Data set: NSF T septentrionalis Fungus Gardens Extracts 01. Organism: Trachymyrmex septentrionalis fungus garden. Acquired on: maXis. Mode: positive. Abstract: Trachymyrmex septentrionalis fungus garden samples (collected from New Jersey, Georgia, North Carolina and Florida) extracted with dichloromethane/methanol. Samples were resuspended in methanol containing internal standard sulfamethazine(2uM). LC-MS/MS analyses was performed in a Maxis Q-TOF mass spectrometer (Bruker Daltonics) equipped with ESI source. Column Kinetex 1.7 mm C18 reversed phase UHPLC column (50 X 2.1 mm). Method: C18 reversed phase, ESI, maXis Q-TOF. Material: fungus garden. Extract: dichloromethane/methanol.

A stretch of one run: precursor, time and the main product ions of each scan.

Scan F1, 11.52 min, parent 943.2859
strong (>30%): 237.0791 299.0576 355.0714 356.0709 357.0691 359.0298
medium (5-30%): 225.0395 238.0790 239.0816 285.0099 297.0790 300.0610 301.0621 341.0171 343.0136 360.0242 371.1002 372.0996 373.1000 429.0977 430.0877 431.0842

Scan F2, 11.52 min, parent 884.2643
strong (>30%): 237.0807 238.0791 239.0778
medium (5-30%): 177.0955 207.0750 223.0598 225.0594 225.1009 227.0302 241.0759 261.0506 277.2080 299.0654 311.1077 312.0987 313.0941 352.1853 356.0689 387.1389 589.2252 607.1830 880.7081

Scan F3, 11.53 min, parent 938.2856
strong (>30%): 237.0803 299.0607 355.0689 356.0717 359.0288 429.0884
medium (5-30%): 238.0782 239.0891 281.0493 285.0089 341.0199 342.0157 357.0699 360.0253 361.0270 371.1026 372.1043 373.0844 415.0329 430.0910 431.0887 445.1244

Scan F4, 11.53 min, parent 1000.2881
strong (>30%): 299.0627 355.0707 356.0717 359.0291 429.0869
medium (5-30%): 223.0645 281.0531 285.0152 300.0573 341.0208 357.0673 358.0704 360.0300 361.0258 371.1005 372.1043 373.0790 430.0898 445.1043 447.1153 943.2283 944.2471

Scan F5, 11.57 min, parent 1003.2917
strong (>30%): 355.0709 356.0711 357.0680 430.0940
medium (5-30%): 225.0637 227.0428 287.0111 290.0111 297.0809 299.0551 301.0775 341.0180 358.0666 361.0236 362.0211 365.0015 372.1008 373.1042 429.0838 431.0946 447.1165 945.2472

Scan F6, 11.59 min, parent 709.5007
strong (>30%): 641.5139 642.5181
medium (5-30%): 305.2150 377.2814 379.3308 398.2121 408.3253 568.0183 607.3911 643.5379 645.6977 649.4314 649.4574 663.4595 664.4556 686.8214 691.3977 694.6700 706.6127 707.1708 707.3981 707.7078

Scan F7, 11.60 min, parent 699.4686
strong (>30%): 641.5175
medium (5-30%): 225.2172 245.0389 247.2030 297.1304 317.2254 336.2941 345.1573 356.0766 359.0222 359.1783 369.2693 409.3535 416.2841 417.2587 429.1000 429.2738 440.3155 569.4880 583.4394 642.5150 680.4998

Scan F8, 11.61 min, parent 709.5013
strong (>30%): 641.5157
medium (5-30%): 265.2589 291.2274 326.2463 398.8605 411.2758 496.4080 523.2949 539.1557 552.3265 591.3578 621.4194 642.4666 642.5112 643.5281 644.5187 649.4409 650.4506 663.4580 694.6615 706.5239 706.6199

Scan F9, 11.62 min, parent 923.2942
strong (>30%): 341.0186 355.0725 356.0683 357.0668 359.0342 360.0273 361.0257 373.0790 429.0956
medium (5-30%): 225.0584 239.0946 267.0042 281.0506 286.0080 287.0034 297.0822 299.0664 343.0170 358.0627 372.1219 374.0742 431.0858

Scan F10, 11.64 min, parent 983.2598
strong (>30%): 221.0808 355.0696 356.0725
medium (5-30%): 223.0625 225.0402 268.9695 283.0463 286.0021 297.0911 299.0856 341.0272 357.0783 359.0289 360.0260 361.0403 371.1034 372.0930 373.1011 415.0487 430.0909 432.0936 928.2608

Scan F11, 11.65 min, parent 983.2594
strong (>30%): 299.0620 355.0678 357.0655 359.0326 371.0988 372.1067 429.0812
medium (5-30%): 223.0625 281.0489 282.0570 297.0817 298.0911 301.0605 358.0685 360.0409 373.0974 374.0745 375.0763 445.1209 489.0573 504.1075 928.2331

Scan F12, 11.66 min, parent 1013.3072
strong (>30%): 237.0793 299.0615 355.0705 356.0693 359.0284 371.1004 429.0875
medium (5-30%): 223.0624 225.0431 238.0809 239.0931 281.0481 285.0105 300.0626 341.0152 357.0682 360.0281 372.1033 373.0851 430.0907 431.0868 445.1197

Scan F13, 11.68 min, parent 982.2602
strong (>30%): 355.0744 356.0726 359.0299 371.1054 429.0839
medium (5-30%): 223.0630 225.0691 226.0430 281.0499 285.0086 286.0135 297.0872 299.0642 357.0756 358.0717 360.0302 361.0267 373.0862 415.0420 430.0887 445.1213 446.1185

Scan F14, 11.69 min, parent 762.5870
strong (>30%): 621.4922 762.5783
medium (5-30%): 184.0710 222.0918 239.1027 241.0922 278.1383 364.1783 380.2052 392.2788 417.0356 494.3392 530.3889 604.4532 622.4951 642.5076 650.4611 693.6064 706.5287 758.5627 760.5341 760.6066

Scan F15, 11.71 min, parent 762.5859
strong (>30%): 621.4854 760.5352 762.5883
medium (5-30%): 255.0750 281.1351 301.1730 342.0294 362.1957 400.9901 415.3336 439.2170 451.3110 552.4547 599.4977 600.5194 604.4429 622.4832 641.5203 643.5159 651.4606 760.4127 760.5784

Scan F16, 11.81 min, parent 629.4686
strong (>30%): 629.4706
medium (5-30%): 240.1930 269.2464 271.1077 290.1297 303.1563 355.0665 357.0558 359.0433 360.0982 371.2400 433.2533 447.2727 481.1613 489.3159 489.3503 503.3120 512.4061 599.4654 626.5896 627.4431 627.9406

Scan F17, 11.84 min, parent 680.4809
strong (>30%): 239.0995 341.0216 359.0295
medium (5-30%): 223.0650 225.0464 227.0249 240.0976 243.0528 281.0492 299.0648 355.0670 355.3394 356.0717 418.9992 429.0841 495.2573 537.3326 551.3267 552.3540 553.3301 607.4021 677.3909

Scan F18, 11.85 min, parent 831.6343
strong (>30%): 831.6310
medium (5-30%): 258.0121 267.0800 285.0984 299.0717 310.2758 313.2123 355.0652 356.0712 530.2863 595.4155 621.4807 706.4997 763.5385 827.5889 828.6079
weak (<5%): 351.3221 705.5085

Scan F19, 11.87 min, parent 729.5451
strong (>30%): 729.5419
medium (5-30%): 359.2068 449.3256 601.1766 662.5986 710.5331 727.4695 727.5671
weak (<5%): 339.1642 396.3334 407.3006 437.2837 456.2040 561.3275 603.5028 672.5131 712.5536 713.5339 714.5490 718.7186 725.5809 727.0147

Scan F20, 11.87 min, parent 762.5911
strong (>30%): 762.5854
medium (5-30%): 214.1362 239.0958 269.2446 297.2637 300.0580 316.1218 359.0482 366.2628 375.2997 376.2496 408.2284 416.0474 418.2528 599.5165 601.5029 621.4966 622.4863 651.4751 719.4709 758.4459 759.0508

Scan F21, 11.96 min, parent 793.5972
strong (>30%): 793.6013
medium (5-30%): 299.0772 303.0139 342.1632 478.4306 514.3651 585.4886 621.4846 673.0712 714.5604 729.5373 731.4896
weak (<5%): 449.3006 660.5455 789.4915 789.5969 791.6292

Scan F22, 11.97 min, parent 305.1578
strong (>30%): 305.1602
medium (5-30%): 193.0269 265.1587 303.1406 303.2879

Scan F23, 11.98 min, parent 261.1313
strong (>30%): 261.1289
medium (5-30%): 184.1040 207.8626 238.8808
weak (<5%): 259.2010

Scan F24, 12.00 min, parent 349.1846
strong (>30%): 349.1834
medium (5-30%): 250.0894 280.1898 306.1892 330.1588

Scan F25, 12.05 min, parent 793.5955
strong (>30%): 793.5973
medium (5-30%): 186.0949 195.1500 302.1675 325.3320 491.3607 492.3717 513.3531 514.3541 577.5190 578.5167 585.4944 593.0370 593.9833 609.4910 732.4513
weak (<5%): 432.0187 447.2472 467.8119 576.5057 599.5114 621.5746

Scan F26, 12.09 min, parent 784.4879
strong (>30%): 184.0751 784.4900
medium (5-30%): 504.2572 575.4991
weak (<5%): 168.0542 185.0761 207.9986 236.0292 263.2403 313.2766 319.2586 325.2077 337.2745 439.2227 491.3802 548.4486 575.5837 576.5236 598.5085 599.5038 601.5070 782.4950

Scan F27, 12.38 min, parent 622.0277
strong (>30%): 539.9954 622.0327
medium (5-30%): 227.9497 264.8698 272.8438 340.2329 366.6520 430.7203 438.2640 451.1943 461.2139 475.9858 481.2608 485.3462 487.2254 531.3852 535.1140 536.1753 542.1852 552.2423 553.7026 562.1056

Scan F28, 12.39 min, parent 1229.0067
strong (>30%): 1229.0143
medium (5-30%): 210.9634 260.8876 273.9434 282.8850 290.9298 319.0475 325.1095 356.9225 380.7773 380.9953 428.1041 549.6776 984.9569 992.0964 1018.4614 1058.5084 1068.3010 1078.7725 1098.0469 1151.7748 1162.8939

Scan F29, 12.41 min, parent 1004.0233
strong (>30%): 943.9967
medium (5-30%): 186.8955 230.8860 237.8965 252.8891 268.9506 280.9367 321.1358 336.7980 339.2227 347.9729 475.7275 492.8415 701.8995 797.4433 849.0042 872.4899 921.9964 927.6324 932.5059 945.0021 983.9527

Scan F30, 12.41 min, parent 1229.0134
strong (>30%): 1229.0211
medium (5-30%): 242.9254 245.9122 266.9091 295.9141 328.9823 481.1149 482.1588 578.8458 668.1990 727.7553 740.8834 850.6971 911.5834 943.9654 989.4456 1049.3677 1055.9056 1077.6891 1090.7417 1132.8043 1224.0137
